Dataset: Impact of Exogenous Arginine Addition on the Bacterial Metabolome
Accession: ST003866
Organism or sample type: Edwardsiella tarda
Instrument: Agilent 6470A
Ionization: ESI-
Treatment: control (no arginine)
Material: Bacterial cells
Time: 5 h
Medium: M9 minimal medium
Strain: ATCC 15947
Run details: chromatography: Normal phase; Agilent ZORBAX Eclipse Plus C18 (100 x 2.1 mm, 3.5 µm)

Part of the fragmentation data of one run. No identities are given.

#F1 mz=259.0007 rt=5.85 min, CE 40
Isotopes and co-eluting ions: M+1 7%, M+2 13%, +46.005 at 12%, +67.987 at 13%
174.9979;100.0, 154.9915;92.1, 259.0014;51.8, 195.0042;41.7, 238.9935;40.1, 190.9922;22.0, 218.9872;20.7, 102.9474;13.9, 145.0072;13.3, 192.9890;13.0, 146.9375;11.8, 199.0000;11.1, 170.9866;8.7, 178.9925;8.1, 191.0127;7.2, 142.9912;7.2, 219.0075;6.7, 188.9975;6.3

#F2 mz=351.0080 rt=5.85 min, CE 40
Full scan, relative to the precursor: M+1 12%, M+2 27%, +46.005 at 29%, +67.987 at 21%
226.9929;100.0, 178.9918;95.4, 246.9992;92.6, 206.9867;85.4, 198.9985;37.9, 267.0079;37.2, 140.9944;27.9, 128.9948;21.2, 287.0135;20.7, 216.9898;16.7, 330.9995;16.1, 154.9915;15.6, 116.9949;14.5, 290.9894;13.7, 283.0202;13.6, 215.0321;13.5, 214.9933;12.6, 197.0025;11.1

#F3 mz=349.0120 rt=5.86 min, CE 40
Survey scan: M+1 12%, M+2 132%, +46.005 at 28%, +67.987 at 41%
204.9908;100.0, 224.9959;91.2, 181.0071;89.2, 176.9957;88.4, 161.0012;81.8, 216.9885;76.0, 178.9921;66.1, 244.9787;64.3, 128.9942;60.4, 219.7563;52.8, 245.0070;52.5, 240.9886;52.5, 285.0190;52.4, 197.0025;51.3, 264.9891;50.7, 140.9947;50.0, 201.0144;48.8, 111.0049;45.4

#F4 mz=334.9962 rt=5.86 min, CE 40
334.9921;100.0, 116.9944;63.4, 182.9867;52.5, 186.9983;47.6, 166.9917;46.8, 190.9921;44.0, 211.0012;43.7, 231.0087;37.5, 178.9926;35.2, 314.9830;34.7, 294.9830;33.8, 210.9779;30.9, 250.9944;30.6, 92.9943;26.9, 204.9892;26.4, 207.0054;26.2, 132.9895;25.8, 266.9839;25.7

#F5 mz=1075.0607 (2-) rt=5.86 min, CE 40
1075.0585;100.0, 274.1193;13.4, 1066.5524;10.1, 1066.0537;9.1, 256.1086;6.5, 488.2503;6.2, 1067.0504;6.1, 470.2974;5.8, 770.3489;4.5, 280.2382;3.4, 681.4189;3.2, 663.4083;3.2, 307.2140;3.1, 552.3762;3.0, 810.4603;3.0, 664.3970;2.6, 213.1028;2.5, 165.0529;2.5

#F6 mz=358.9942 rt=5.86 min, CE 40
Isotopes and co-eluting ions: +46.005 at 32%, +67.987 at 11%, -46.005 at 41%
358.9921;100.0, 342.9613;47.5, 268.9433;24.2, 284.9738;10.8, 74.9896;7.7, 210.9550;6.6, 266.9620;5.4, 186.9984;5.3, 343.9608;5.1, 202.9910;3.9, 230.9861;3.8, 338.9876;3.8, 166.9912;3.8, 340.9796;3.7, 318.9809;3.6, 254.9859;3.5, 250.9925;3.4, 207.0047;3.3

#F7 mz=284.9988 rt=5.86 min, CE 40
268.9427;100.0, 216.9887;85.6, 244.9815;81.6, 264.9869;67.0, 178.9917;56.7, 181.0078;27.8, 154.9914;26.6, 224.9972;23.6, 116.9944;23.1, 161.0011;22.5, 128.9947;21.2, 180.9904;20.1, 220.9837;19.9, 266.9634;19.7, 140.9943;19.6, 92.9944;19.5, 204.9911;17.9, 68.9944;16.6

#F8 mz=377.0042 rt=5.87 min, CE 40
241.0726;100.0, 358.9930;53.0, 284.9736;47.8, 342.9610;20.7, 268.9433;20.1, 198.0668;18.5, 377.0030;14.9, 309.0609;6.9, 266.9647;4.6, 359.9948;4.4, 233.0025;4.2, 209.0027;3.9, 212.9967;3.9, 204.9895;3.8, 188.9960;3.8, 185.0017;3.7, 140.9948;3.6, 242.0758;3.5

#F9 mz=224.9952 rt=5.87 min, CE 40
204.9890;100.0, 207.0506;81.4, 224.9964;57.2, 208.9755;38.1, 176.9958;13.8, 111.0048;12.0, 156.9897;10.7, 92.9944;10.4, 130.9911;10.0, 68.9943;8.4, 128.9945;7.8, 154.9914;6.7, 184.9853;6.1, 185.0018;5.4, 164.9957;4.7, 208.0515;4.7, 74.9894;4.0, 76.9686;3.4

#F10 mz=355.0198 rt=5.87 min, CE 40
190.9918;100.0, 210.9984;83.7, 231.0054;78.1, 355.0202;50.5, 251.0128;42.0, 204.9887;28.3, 220.8821;23.1, 140.9948;20.6, 270.9819;19.6, 274.9953;18.1, 334.9880;17.7, 92.9947;16.6, 335.0105;15.6, 266.9877;15.3, 202.9919;14.8, 154.9916;14.3, 314.9885;14.3, 294.9790;13.5

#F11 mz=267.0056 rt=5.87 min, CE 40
178.9918;100.0, 226.9933;85.2, 206.9867;84.0, 247.0014;62.8, 138.0184;60.7, 116.9272;56.4, 140.9944;38.5, 116.9944;31.3, 209.0786;31.3, 198.9987;31.0, 249.1098;30.1, 182.9866;25.3, 115.9193;23.5, 128.9947;23.3, 238.9941;22.9, 136.9843;22.2, 150.9998;20.9, 218.9866;20.7

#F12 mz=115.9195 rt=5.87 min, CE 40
115.9197;100.0, 99.9246;48.0, 100.9252;1.0

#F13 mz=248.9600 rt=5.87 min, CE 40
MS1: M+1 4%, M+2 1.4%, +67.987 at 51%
112.9844;100.0, 228.9899;22.1, 116.9944;15.3, 188.9966;12.7, 209.0028;9.6, 182.9863;9.3, 140.9948;8.2, 229.0103;6.8, 161.0014;5.9, 178.9924;5.9, 180.9902;5.6, 164.9960;5.5, 92.9945;5.4, 154.9915;5.3, 200.9965;5.1, 181.0083;4.0, 221.0046;3.5, 220.9818;3.5

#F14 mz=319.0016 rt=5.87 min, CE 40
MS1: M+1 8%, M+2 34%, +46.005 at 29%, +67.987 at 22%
214.9929;100.0, 194.9866;77.8, 166.9916;53.6, 234.9996;42.3, 128.9947;33.3, 319.0052;27.7, 116.9943;26.7, 186.9983;20.6, 278.9836;19.6, 255.0072;16.6, 298.9991;15.4, 202.9925;14.9, 92.9943;13.8, 190.9925;12.0, 232.9823;11.7, 164.9955;11.6, 238.9937;11.5, 219.2452;11.4

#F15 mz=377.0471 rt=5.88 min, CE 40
241.0727;100.0, 358.9936;48.0, 284.9742;46.9, 198.0666;19.9, 342.9612;18.0, 268.9435;17.7, 309.0606;7.7, 359.9935;3.8, 233.0031;3.7, 266.9644;3.6, 209.0033;3.6, 242.0761;3.5, 204.9898;3.4, 285.9760;3.3, 240.9891;3.1, 268.9848;3.0, 188.9969;2.9, 356.9942;2.9

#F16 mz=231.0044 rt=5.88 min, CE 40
182.9867;100.0, 190.9922;90.8, 116.9945;72.2, 210.9799;61.5, 210.9979;53.0, 170.9854;28.4, 162.9983;21.6, 140.9946;21.4, 142.9916;19.7, 202.9930;19.6, 154.9918;15.5, 171.0041;13.1, 92.9944;13.1, 144.9899;11.5, 147.0054;11.4, 219.1199;10.9, 166.9907;10.8, 104.9946;8.9

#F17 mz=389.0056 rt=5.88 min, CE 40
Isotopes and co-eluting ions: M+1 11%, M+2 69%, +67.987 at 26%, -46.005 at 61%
389.0066;100.0, 241.0726;72.4, 216.9890;59.0, 244.9809;51.3, 220.0728;48.8, 264.9904;36.0, 128.9959;35.7, 152.9957;29.3, 330.9980;27.1, 178.9926;26.0, 212.9969;26.0, 285.0007;25.1, 221.0027;25.0, 308.9801;24.9, 116.9278;23.5, 205.0105;23.2, 173.0024;22.8, 92.9949;22.5

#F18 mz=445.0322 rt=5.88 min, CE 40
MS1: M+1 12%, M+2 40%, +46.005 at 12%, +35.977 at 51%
241.0726;100.0, 198.0661;25.0, 237.0143;17.1, 197.0016;15.9, 358.9957;13.7, 217.0078;13.5, 284.9750;13.3, 240.9893;13.1, 212.9952;12.1, 256.9838;12.0, 309.0588;11.3, 178.9929;11.1, 252.9877;10.8, 260.9971;10.5, 78.9578;10.5, 276.9931;9.5, 233.0036;9.1, 214.9915;8.4

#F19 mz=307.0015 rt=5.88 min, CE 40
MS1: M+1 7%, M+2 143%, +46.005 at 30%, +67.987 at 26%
307.0036;100.0, 266.9860;60.4, 116.9944;44.7, 154.9917;44.5, 202.9930;44.5, 152.9954;42.6, 182.9869;41.9, 128.9954;39.5, 102.9555;37.7, 218.9868;36.8, 286.9929;36.4, 190.9920;34.2, 222.9993;31.3, 132.9893;29.4, 238.9924;26.5, 219.0318;25.0, 92.9944;25.0, 192.9889;24.9

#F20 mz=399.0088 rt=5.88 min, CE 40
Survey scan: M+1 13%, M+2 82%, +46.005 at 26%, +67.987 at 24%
78.9578;100.0, 331.0426;37.5, 399.0054;32.4, 210.9981;32.2, 96.9683;29.1, 190.9921;27.0, 231.0060;26.9, 274.9926;22.2, 281.0647;21.6, 206.9866;19.1, 178.9919;18.4, 226.9931;17.7, 263.0531;17.1, 254.9841;17.0, 140.9946;15.8, 357.0888;15.7, 379.0008;13.0, 92.9944;12.3

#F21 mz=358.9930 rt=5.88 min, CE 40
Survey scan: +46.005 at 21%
358.9924;100.0, 342.9612;52.8, 268.9430;25.9, 284.9742;12.4, 74.9896;9.5, 266.9631;6.5, 343.9625;5.3, 210.9557;4.6, 340.9810;3.4, 254.9852;3.4, 250.9925;2.7, 186.9979;2.6, 166.9911;2.5, 206.9860;2.4, 202.9909;2.3, 318.9842;2.2, 278.9867;2.2, 338.9861;2.1

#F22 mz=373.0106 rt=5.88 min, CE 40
373.0108;100.0, 228.9888;80.6, 248.9953;55.4, 269.0055;35.1, 352.9975;21.9, 221.7488;21.5, 200.9958;21.4, 264.9904;16.8, 178.9913;14.9, 242.9862;13.8, 180.9902;12.3, 154.9913;12.2, 312.9917;11.6, 240.9880;11.5, 216.9904;11.2, 266.9861;11.2, 181.0082;10.6, 289.0114;10.5

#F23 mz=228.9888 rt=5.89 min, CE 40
228.9897;100.0, 92.9944;59.0, 188.9962;44.9, 142.9914;41.2, 209.0028;35.7, 161.0008;24.2, 112.9843;22.8, 140.9947;22.4, 208.9835;21.9, 180.9890;19.6, 181.0075;13.5, 182.9876;13.1, 68.9943;12.7, 168.9896;10.0, 159.0064;7.3, 116.9944;5.3, 178.9917;5.1, 132.9896;4.7

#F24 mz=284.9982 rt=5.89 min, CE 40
268.9428;100.0, 244.9820;73.5, 264.9879;68.6, 216.9888;65.9, 178.9916;49.0, 181.0059;21.7, 224.9968;21.4, 154.9916;20.0, 161.0005;19.5, 266.9610;17.3, 128.9948;17.2, 116.9945;16.2, 92.9947;15.5, 220.9814;15.3, 140.9947;15.2, 210.9546;14.3, 176.9960;14.2, 136.9843;13.8

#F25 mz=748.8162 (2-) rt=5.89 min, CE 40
748.8156;100.0, 739.8105;71.8, 357.0885;41.2, 740.3120;36.4, 399.0987;28.4, 116.0702;17.0, 340.1877;15.4, 717.7988;12.5, 180.1018;11.8, 223.1071;8.5, 181.0971;7.4, 144.0766;7.1, 594.2769;6.5, 730.8035;6.1, 718.2989;5.6, 128.0336;5.5, 155.0813;5.4, 740.8141;5.3

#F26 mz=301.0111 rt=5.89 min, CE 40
197.0024;100.0, 176.9961;61.7, 280.9862;60.6, 232.9827;54.6, 260.9793;46.2, 240.9890;42.8, 128.9947;39.8, 166.9916;36.4, 217.0090;36.4, 194.9869;36.1, 255.0544;33.3, 216.9884;31.9, 116.9943;30.8, 156.9899;28.3, 204.9892;27.1, 192.9894;22.6, 212.9964;21.2, 241.0720;21.0

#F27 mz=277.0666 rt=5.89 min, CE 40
209.0790;100.0, 192.9888;84.6, 141.0910;11.0, 216.9897;10.8, 212.9951;10.4, 181.0836;7.2, 256.9849;6.6, 162.9979;5.8, 236.9986;5.6, 188.9963;4.7, 228.9883;4.6, 140.9946;3.1, 257.0122;3.0, 183.0038;3.0, 210.0821;2.6, 190.9921;2.3, 209.0030;2.2, 138.0183;2.1

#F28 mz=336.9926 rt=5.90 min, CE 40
232.9835;100.0, 204.9890;52.2, 166.9919;48.3, 193.0074;47.4, 252.9898;45.5, 173.0013;44.3, 213.0143;40.6, 336.9942;37.9, 116.9945;33.0, 233.0208;19.7, 152.9948;18.5, 92.9946;16.2, 256.9797;15.5, 272.9937;15.3, 268.9801;15.2, 182.9872;14.5, 316.9880;13.6, 188.9964;13.5

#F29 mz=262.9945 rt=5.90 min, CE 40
242.9839;100.0, 194.9870;92.4, 195.0634;87.8, 222.9816;81.1, 202.9927;58.6, 166.9919;54.3, 223.0004;53.1, 128.9946;48.7, 214.9934;42.9, 178.9920;30.6, 156.9898;28.2, 146.9868;27.2, 243.0101;24.0, 159.0053;21.1, 116.9945;19.2, 179.0119;19.0, 221.0882;16.0, 132.9897;15.1

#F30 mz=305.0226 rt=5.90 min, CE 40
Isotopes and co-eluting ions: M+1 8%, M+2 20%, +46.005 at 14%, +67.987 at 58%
154.9916;100.0, 220.9834;78.0, 181.0074;76.2, 161.0009;58.7, 216.9888;56.4, 264.9860;54.9, 244.9806;53.4, 201.0142;50.2, 178.9920;38.0, 140.9945;35.2, 192.9893;31.2, 305.0229;30.8, 221.0215;27.7, 224.9975;27.1, 240.9890;26.9, 286.9704;21.9, 174.9549;17.6, 256.9806;17.1

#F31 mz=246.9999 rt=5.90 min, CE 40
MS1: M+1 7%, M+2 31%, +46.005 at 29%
247.0008;100.0, 178.9918;69.9, 206.9869;57.9, 226.9931;57.3, 176.9970;38.2, 198.9984;31.8, 140.9946;24.6, 92.9944;19.5, 128.9945;12.1, 94.9936;10.9, 116.9272;10.5, 130.9914;10.1, 207.0069;8.9, 144.9906;7.6, 68.9946;6.9, 187.0004;6.5, 113.0006;5.8, 159.0054;5.1

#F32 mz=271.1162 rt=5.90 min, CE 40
171.1017;100.0, 186.9982;50.4, 239.0898;48.4, 243.0545;37.1, 166.9906;36.8, 204.9887;32.6, 250.9931;32.1, 116.9946;31.9, 193.0839;29.0, 230.9840;25.2, 225.0615;22.8, 207.0506;22.6, 202.9910;22.5, 190.9925;20.3, 211.0009;19.8, 207.0035;16.6, 182.9856;15.1, 92.9944;14.7

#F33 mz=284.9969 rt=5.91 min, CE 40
268.9427;100.0, 244.9818;98.5, 216.9888;96.9, 264.9883;95.5, 178.9915;64.0, 181.0074;27.6, 154.9914;27.1, 161.0008;25.1, 128.9947;24.4, 224.9964;20.6, 218.8586;19.2, 197.0022;18.8, 220.9833;16.9, 176.9958;16.8, 204.9904;16.7, 136.9843;16.2, 116.9944;15.9, 201.0144;15.8

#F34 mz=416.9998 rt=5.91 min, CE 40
228.9885;100.0, 248.9955;63.8, 116.9272;62.2, 178.9916;54.8, 216.9893;46.6, 292.9861;44.1, 244.9836;43.6, 269.0018;41.2, 209.0784;40.5, 116.9943;32.5, 185.0012;31.8, 206.9865;31.3, 92.9944;31.0, 264.9893;29.5, 397.0101;29.3, 180.9896;25.6, 226.9932;25.6, 112.9839;24.3

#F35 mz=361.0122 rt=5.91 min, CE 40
344.9598;100.0, 216.9898;43.3, 188.9961;40.8, 193.0077;38.7, 300.9879;37.8, 340.9911;36.2, 252.9875;35.7, 236.9978;32.7, 270.9419;29.6, 280.9850;29.1, 178.9921;27.6, 320.9895;27.6, 140.9948;26.7, 257.0057;25.3, 256.9834;25.1, 204.9904;22.0, 240.9909;21.8, 244.9846;20.3

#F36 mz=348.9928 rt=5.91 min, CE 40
348.9907;100.0, 116.9272;87.8, 224.9949;50.6, 178.9921;44.8, 204.9894;44.2, 244.9803;42.6, 176.9958;41.8, 240.9883;41.3, 161.0008;37.8, 128.9949;35.9, 181.0072;33.4, 216.9886;31.4, 264.9906;30.8, 197.0026;29.9, 328.9880;29.1, 221.1499;28.4, 156.9901;28.0, 140.9944;24.6

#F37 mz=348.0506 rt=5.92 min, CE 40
272.0347;100.0, 229.0527;80.4, 171.1017;67.5, 103.9189;62.8, 219.9920;56.6, 116.9273;56.2, 303.0534;51.3, 224.9965;38.8, 216.9883;36.9, 348.0518;36.9, 244.9826;35.0, 197.0023;33.0, 259.0629;32.4, 328.9888;31.7, 178.9913;31.2, 161.0006;30.9, 204.9904;30.2, 128.9948;28.7

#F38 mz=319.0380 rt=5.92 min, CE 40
214.9930;100.0, 194.9868;76.3, 166.9915;56.2, 234.9992;46.9, 116.9944;32.1, 128.9947;28.5, 186.9981;22.9, 250.9904;21.6, 278.9835;21.4, 298.9971;21.3, 232.9826;18.3, 230.9865;15.1, 182.9867;14.4, 202.9927;14.1, 92.9941;13.5, 175.0162;13.5, 255.0101;13.4, 164.9957;12.8

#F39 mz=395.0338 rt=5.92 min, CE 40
227.2010;100.0, 202.9915;25.0, 250.9924;24.0, 208.0933;22.7, 190.9274;22.6, 146.9374;20.2, 222.9987;18.8, 271.0001;18.4, 102.9477;17.8, 230.9869;16.0, 178.9916;16.0, 219.0561;15.3, 167.0107;14.6, 183.0054;14.6, 187.0174;13.2, 115.9197;12.3, 231.0084;11.2, 199.1327;11.1

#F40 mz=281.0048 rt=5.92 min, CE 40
240.9881;100.0, 281.0067;84.0, 232.9821;57.6, 261.0027;46.8, 260.9774;41.7, 166.9916;41.6, 204.9889;38.7, 128.9949;38.4, 197.0022;37.7, 194.9866;36.9, 116.9944;33.9, 176.9960;31.2, 221.0051;31.2, 200.9961;30.0, 212.9964;25.2, 216.9889;23.5, 192.9902;19.4, 173.0015;19.4

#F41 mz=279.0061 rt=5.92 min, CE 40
238.9935;100.0, 218.9864;75.3, 190.9919;73.3, 259.0020;72.5, 279.0085;68.9, 94.9936;61.2, 211.0002;25.2, 116.9947;23.3, 230.9829;22.6, 199.0000;19.1, 152.9947;18.7, 96.9589;17.9, 192.9893;16.7, 130.9915;16.1, 231.0061;16.0, 214.9926;15.6, 194.9865;15.2, 182.9862;15.2

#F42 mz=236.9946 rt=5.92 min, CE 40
216.9887;100.0, 236.9976;68.9, 170.9864;21.4, 142.9912;13.7, 197.0026;12.7, 176.9961;9.8, 92.9943;7.5, 208.9836;6.2, 188.9962;5.9, 166.9916;5.8, 219.9473;5.1, 140.9948;5.0, 133.0257;4.9, 156.9894;4.8, 128.9942;4.4, 104.9944;4.3, 152.9958;4.2, 165.0913;3.9

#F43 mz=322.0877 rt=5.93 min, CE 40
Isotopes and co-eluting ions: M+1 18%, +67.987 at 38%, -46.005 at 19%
178.9916;100.0, 198.9981;91.7, 208.0948;67.6, 219.0049;63.3, 112.9843;38.7, 239.0119;36.6, 254.1011;30.5, 242.9865;18.8, 262.9952;18.2, 216.9883;18.1, 214.9923;15.2, 168.1019;14.7, 128.9949;14.0, 188.0679;12.8, 283.0020;12.7, 303.0035;12.7, 282.9799;12.3, 302.9895;12.2

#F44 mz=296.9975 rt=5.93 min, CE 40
256.9818;100.0, 228.9882;65.4, 276.9871;56.2, 190.9916;32.9, 236.9966;28.7, 216.9905;27.3, 169.0075;23.9, 188.9961;23.0, 140.9946;22.1, 248.9974;19.5, 116.9944;17.0, 173.0010;16.8, 279.0174;15.9, 149.0010;14.3, 193.0100;14.2, 128.9943;13.6, 180.9898;13.5, 164.9947;13.5

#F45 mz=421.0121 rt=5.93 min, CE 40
253.2170;100.0, 152.9948;34.6, 78.9578;26.5, 421.0088;19.5, 256.9846;13.2, 276.9913;13.0, 228.9891;11.3, 102.9477;11.0, 352.8561;9.7, 167.0105;8.6, 146.9372;7.9, 218.8308;7.3, 248.9969;7.2, 164.9958;6.9, 190.9921;6.9, 60.9861;6.9, 218.7951;6.7, 110.9843;6.6

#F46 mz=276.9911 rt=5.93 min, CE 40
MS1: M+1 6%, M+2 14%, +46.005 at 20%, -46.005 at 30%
192.9886;100.0, 209.0788;55.4, 276.9908;24.2, 216.9893;21.9, 212.9950;15.6, 256.9845;15.2, 236.9973;12.4, 228.9886;11.2, 188.9963;8.2, 141.0911;6.5, 257.0125;6.5, 140.9947;5.9, 190.9921;5.5, 209.0029;4.8, 181.0838;4.7, 162.9979;4.2, 146.0809;3.5, 161.0011;3.3

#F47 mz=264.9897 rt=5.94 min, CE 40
264.9861;100.0, 216.9887;77.5, 244.9841;69.0, 178.9916;41.6, 224.9969;28.9, 204.9904;25.1, 176.9958;20.4, 116.9943;19.3, 245.0053;17.9, 128.9945;17.4, 197.0022;15.9, 221.0027;13.8, 161.0013;11.4, 156.9901;9.0, 137.0009;8.7, 194.9868;8.4, 184.9849;7.1, 166.9915;6.3

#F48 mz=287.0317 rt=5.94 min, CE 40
266.9830;100.0, 182.9867;89.2, 226.9927;88.0, 178.9920;75.7, 116.9945;72.5, 247.0018;67.0, 206.9871;63.9, 202.9930;62.0, 154.9915;54.3, 218.9872;48.1, 222.9992;42.2, 198.9992;36.5, 238.9924;27.6, 140.9944;26.8, 108.9892;25.7, 216.9887;25.1, 190.9917;24.1, 163.0172;22.3

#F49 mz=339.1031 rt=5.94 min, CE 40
171.1015;100.0, 112.9842;94.1, 239.0898;88.1, 214.9926;68.0, 166.9917;66.7, 194.9865;61.9, 92.9945;56.1, 298.9934;55.0, 186.9981;54.4, 219.1431;46.3, 116.9948;43.6, 278.9840;42.2, 250.9920;41.9, 318.9852;41.7, 128.9952;35.2, 161.0016;34.9, 234.9991;34.9, 193.0843;34.6

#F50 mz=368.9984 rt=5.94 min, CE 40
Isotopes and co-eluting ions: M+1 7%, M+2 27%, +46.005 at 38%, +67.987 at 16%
216.9888;100.0, 244.9830;97.0, 264.9899;96.7, 178.9916;68.7, 284.9967;52.9, 205.0078;37.4, 225.0158;25.6, 185.0016;23.1, 255.0546;22.2, 194.9865;21.2, 128.9952;19.7, 198.9987;18.0, 328.9891;17.1, 348.9968;16.4, 252.9898;15.8, 305.0034;15.7, 166.9919;15.6, 214.9926;14.9

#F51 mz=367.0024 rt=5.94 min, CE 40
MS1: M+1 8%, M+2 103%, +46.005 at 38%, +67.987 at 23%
367.0001;100.0, 199.1332;91.2, 178.9917;74.5, 194.9868;63.2, 198.9980;47.8, 166.9918;45.4, 223.0019;45.2, 214.9926;44.5, 242.9877;42.4, 202.9919;39.4, 216.9882;36.6, 306.9840;36.4, 262.9949;32.3, 219.0058;31.1, 116.9942;31.1, 346.9925;31.0, 326.9927;29.6, 92.9946;29.5

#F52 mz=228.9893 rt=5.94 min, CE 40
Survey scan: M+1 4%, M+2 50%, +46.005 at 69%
228.9892;100.0, 92.9945;64.6, 142.9913;37.1, 209.0027;23.6, 188.9961;23.5, 208.9831;21.8, 180.9885;18.8, 161.0005;16.4, 140.9945;12.8, 181.0072;9.0, 112.9843;7.8, 68.9945;6.9, 168.9895;6.0, 178.9916;5.5, 159.0057;5.3, 182.9872;5.0, 171.1019;3.9, 116.9943;3.8

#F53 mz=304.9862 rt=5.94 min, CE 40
154.9914;100.0, 220.9833;87.3, 181.0072;58.2, 264.9862;57.5, 216.9885;54.5, 244.9807;50.4, 178.9917;43.8, 161.0008;40.2, 201.0136;39.5, 304.9868;37.8, 240.9893;34.8, 192.9886;27.4, 140.9945;27.0, 256.9819;23.9, 224.9973;23.7, 221.0210;22.0, 92.9945;19.6, 286.9719;19.3

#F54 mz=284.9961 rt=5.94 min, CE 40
216.9887;100.0, 244.9821;99.5, 264.9879;81.9, 178.9916;58.6, 268.9427;54.8, 181.0076;19.9, 224.9969;19.8, 128.9946;19.6, 136.9844;17.1, 194.9868;15.4, 176.9958;14.8, 161.0006;14.7, 154.9912;14.4, 68.9944;13.6, 197.0020;13.6, 140.9942;13.5, 204.9905;12.2, 116.9944;12.2

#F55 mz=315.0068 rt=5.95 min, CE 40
315.0067;100.0, 274.9922;53.1, 206.9863;44.2, 254.9845;43.7, 178.9918;43.7, 191.0117;41.4, 266.9841;38.5, 226.9920;38.4, 171.0051;34.9, 234.9794;34.8, 294.9805;34.0, 228.9884;27.2, 190.9911;26.0, 295.0082;25.9, 140.9942;25.0, 211.0154;24.8, 210.9980;24.7, 186.9981;24.1

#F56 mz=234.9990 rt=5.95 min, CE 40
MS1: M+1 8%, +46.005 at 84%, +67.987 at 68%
214.9930;100.0, 194.9869;85.5, 235.0009;72.8, 166.9918;52.5, 128.9945;31.5, 116.9944;22.3, 103.9189;20.8, 206.9876;19.6, 87.9241;13.7, 102.9476;13.1, 92.9945;12.2, 186.9984;11.5, 146.9374;8.4, 68.9944;8.0, 151.0164;7.9, 131.0099;5.9, 174.9991;5.9, 140.9945;5.0

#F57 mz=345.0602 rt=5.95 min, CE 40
345.0603;100.0, 90.9323;94.0, 324.9882;15.3, 284.9738;14.4, 209.0780;14.3, 256.9819;13.6, 221.0032;11.8, 100.9405;11.4, 304.9862;11.1, 200.9959;10.5, 217.9966;9.9, 228.9887;9.6, 91.9400;9.5, 89.9243;9.4, 190.9929;8.8, 241.0111;8.7, 218.9861;8.7, 277.0673;7.9

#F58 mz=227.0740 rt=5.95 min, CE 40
212.0507;100.0, 227.0739;43.4, 178.9919;36.7, 206.9866;33.0, 186.9988;28.1, 195.0478;19.6, 166.9922;19.3, 140.9947;17.5, 207.0059;16.3, 158.9771;10.1, 116.9944;9.6, 142.9915;9.5, 130.9821;9.3, 162.9983;9.1, 92.9944;7.5, 128.9949;6.4, 159.0047;5.5, 179.0703;5.5

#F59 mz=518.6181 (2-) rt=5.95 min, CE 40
134.0460;100.0, 248.0970;29.6, 78.9578;23.0, 518.6184;18.8, 180.0339;7.8, 211.0005;7.7, 96.9686;6.5, 219.5277;4.8, 903.1823;4.5, 709.1922;4.4, 107.0349;4.3, 346.0546;4.1, 179.0261;3.9, 442.0775;2.6, 241.0729;2.6, 328.0457;2.4, 192.9901;2.1, 178.0187;2.0

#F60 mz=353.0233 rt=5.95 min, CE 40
228.9879;100.0, 353.0219;94.6, 284.9706;83.5, 248.9957;81.9, 102.9473;74.7, 146.9377;71.4, 188.9966;67.1, 204.9895;60.1, 292.9800;59.4, 178.9916;53.5, 209.0022;53.2, 264.9880;50.8, 128.9955;50.5, 161.0013;49.6, 229.0114;49.0, 140.9949;46.4, 96.9592;45.4, 216.9880;45.3
